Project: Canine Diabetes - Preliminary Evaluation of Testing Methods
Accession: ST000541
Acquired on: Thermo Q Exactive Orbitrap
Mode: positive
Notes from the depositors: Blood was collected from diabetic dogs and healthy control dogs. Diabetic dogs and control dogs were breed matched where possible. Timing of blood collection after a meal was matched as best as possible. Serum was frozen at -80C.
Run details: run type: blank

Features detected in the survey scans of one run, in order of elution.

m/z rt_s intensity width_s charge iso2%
186.0184 45 1.3e5 3 - -
190.1434 45 9.5e4 8 - -
150.1123 45 8.6e4 3 - -
170.1255 45 7.2e4 12 - -
176.1026 45 1.2e5 2 - -
176.1279 45 7.4e4 8 - -
172.1329 45 6.8e4 7 - -
177.0068 46 2.5e5 2 - -
95.5230 46 2.0e5 2 - -
90.0914 46 1.4e5 2 - -
107.0309 46 1.0e5 2 - -
163.9647 46 6.7e4 4 - -
143.0395 46 1.7e5 6 - -
104.5283 46 1.6e5 2 - -
164.1279 47 1.2e5 2 - -
192.9792 47 7.6e4 2 - -
134.1175 47 9.9e4 2 - -
140.9616 47 7.5e4 7 - -
217.1794 47 7.3e4 14 - -
200.9954 47 3.7e5 44 - -
177.9796 47 2.2e5 90 - -
163.0453 47 9.2e4 7 - -
148.0183 48 2.6e5 78 - -
104.1069 48 2.8e5 2 - -
155.0338 49 4.0e5 1 - -
110.0601 49 1.7e5 40 - -
183.0799 49 1.6e5 1 - -
108.0807 49 1.1e5 3 - -
79.0542 49 1.1e5 2 - -
122.0964 49 1.0e5 4 - -
142.0498 49 9.4e4 39 - -
211.2051 49 7.3e4 14 - -
269.2469 49 7.1e4 14 - -
133.0646 49 6.5e5 1 - -
203.0698 49 6.4e5 1 - -
107.0491 49 6.2e5 1 - -
189.0906 49 6.2e5 1 - -
159.0650 49 6.2e5 1 - -
71.0492 49 5.9e5 12 - -
207.1010 49 5.1e5 1 - -
141.0182 49 4.9e5 1 - -
171.0649 49 4.7e5 1 - -
183.0648 49 4.7e5 1 - -
195.0649 49 4.5e5 1 - -
207.0648 49 4.3e5 1 - -
195.1007 49 4.1e5 1 - -
193.0492 49 4.0e5 1 - -
219.1011 49 3.9e5 1 - -
144.0653 49 3.6e5 15 - -
209.0803 49 3.6e5 1 - -
181.0492 49 3.2e5 1 - -
130.5256 49 3.1e5 1 - -
342.1389 49 3.0e5 1 - -
149.0233 49 3.0e5 1 - -
197.0805 49 2.8e5 1 - -
223.0957 49 2.7e5 11 - -
133.0286 49 2.6e5 1 - -
240.1073 49 2.4e5 1 - -
101.0233 49 2.4e5 13 - -
185.0804 49 2.3e5 7 - -
121.0286 49 2.3e5 1 - -
115.5204 49 2.3e5 1 - -
245.0628 49 2.1e5 3 - -
139.5309 49 2.0e5 1 - -
233.0801 49 2.0e5 1 - -
154.0863 49 2.0e5 7 - -
126.0311 49 1.9e5 1 - -
96.0444 49 1.5e5 45 - -
160.0966 49 1.4e5 35 - -
172.0964 49 1.2e5 13 - -
124.0759 49 1.2e5 23 - -
136.0759 49 1.0e5 50 - -
156.0654 49 1.0e5 44 - -
73.0648 49 9.7e4 15 - -
107.9504 49 9.3e4 27 - -
105.0335 49 9.2e4 3 - -
211.1324 49 8.9e4 55 - -
182.1173 49 8.5e4 1 - -
138.0913 49 8.4e4 28 - -
152.0703 49 7.9e4 2 - -
168.0160 49 7.6e4 8 - -
201.1118 50 7.7e4 11 - -
225.1478 50 7.6e4 14 - -
297.2419 50 7.0e4 6 - -
189.0907 51 6.0e5 4 - -
183.1013 51 6.0e5 5 - -
133.0495 51 5.8e5 3 - -
147.0649 51 5.6e5 3 - -
207.0648 51 4.1e5 3 - -
219.1011 51 3.9e5 4 - -
221.0803 51 3.9e5 3 - -
217.0855 51 3.8e5 3 - -
311.1270 51 3.6e5 2 - -
235.0959 51 3.3e5 1 - -
250.1280 51 3.1e5 2 - -
327.1218 51 3.0e5 2 - -
273.1114 51 2.9e5 2 - -
285.1114 51 2.9e5 3 - -
219.0647 51 2.8e5 3 - -
166.0941 51 2.7e5 3 - -
